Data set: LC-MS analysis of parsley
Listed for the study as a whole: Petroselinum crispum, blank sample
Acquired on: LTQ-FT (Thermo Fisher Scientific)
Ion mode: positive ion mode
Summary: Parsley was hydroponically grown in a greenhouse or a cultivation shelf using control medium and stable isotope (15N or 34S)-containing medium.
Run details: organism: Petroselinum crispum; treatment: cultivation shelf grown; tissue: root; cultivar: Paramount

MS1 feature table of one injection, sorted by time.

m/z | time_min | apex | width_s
400.1811 | 13.92 | 6.1e4 | 8
952.2713 | 13.92 | 6.1e4 | 8
646.1757 | 13.92 | 5.9e4 | 6
883.2664 | 13.92 | 5.8e4 | 8
301.0431 | 13.92 | 5.3e4 | 13
563.8355 | 13.92 | 5.2e4 | 11
482.1017 | 13.92 | 5.0e4 | 10
483.7229 | 13.92 | 4.9e4 | 11
559.4499 | 13.92 | 4.5e4 | 11
480.4916 | 13.92 | 4.5e4 | 10
592.2440 | 13.92 | 4.4e4 | 6
425.2887 | 13.92 | 4.4e4 | 10
481.7787 | 13.92 | 4.1e4 | 13
1343.8803 | 13.92 | 4.0e4 | 10
671.9631 | 13.92 | 3.9e4 | 10
446.1501 | 13.92 | 3.6e4 | 9
450.5059 | 13.92 | 3.5e4 | 13
674.4837 | 13.92 | 3.4e4 | 11
611.6044 | 13.92 | 3.4e4 | 11
562.5126 | 13.92 | 3.3e4 | 11
561.6340 | 13.92 | 3.0e4 | 11
670.7095 | 13.92 | 2.9e4 | 11
451.0712 | 13.92 | 2.9e4 | 11
843.0969 | 13.94 | 1.4e5 | 11
691.0901 | 13.94 | 1.3e5 | 9
562.9528 | 13.94 | 1.3e5 | 11
964.8265 | 13.94 | 1.3e5 | 13
614.7410 | 13.94 | 1.2e5 | 11
750.2049 | 13.94 | 1.2e5 | 11
519.2122 | 13.94 | 1.1e5 | 11
1120.6100 | 13.94 | 1.1e5 | 9
1124.1131 | 13.94 | 1.1e5 | 9
516.9731 | 13.94 | 1.1e5 | 11
967.4219 | 13.94 | 1.0e5 | 11
612.6464 | 13.94 | 1.0e5 | 11
650.2071 | 13.94 | 9.5e4 | 13
338.1443 | 13.94 | 9.4e4 | 6
560.3214 | 13.94 | 9.4e4 | 11
959.6772 | 13.94 | 9.3e4 | 11
481.1342 | 13.94 | 8.8e4 | 11
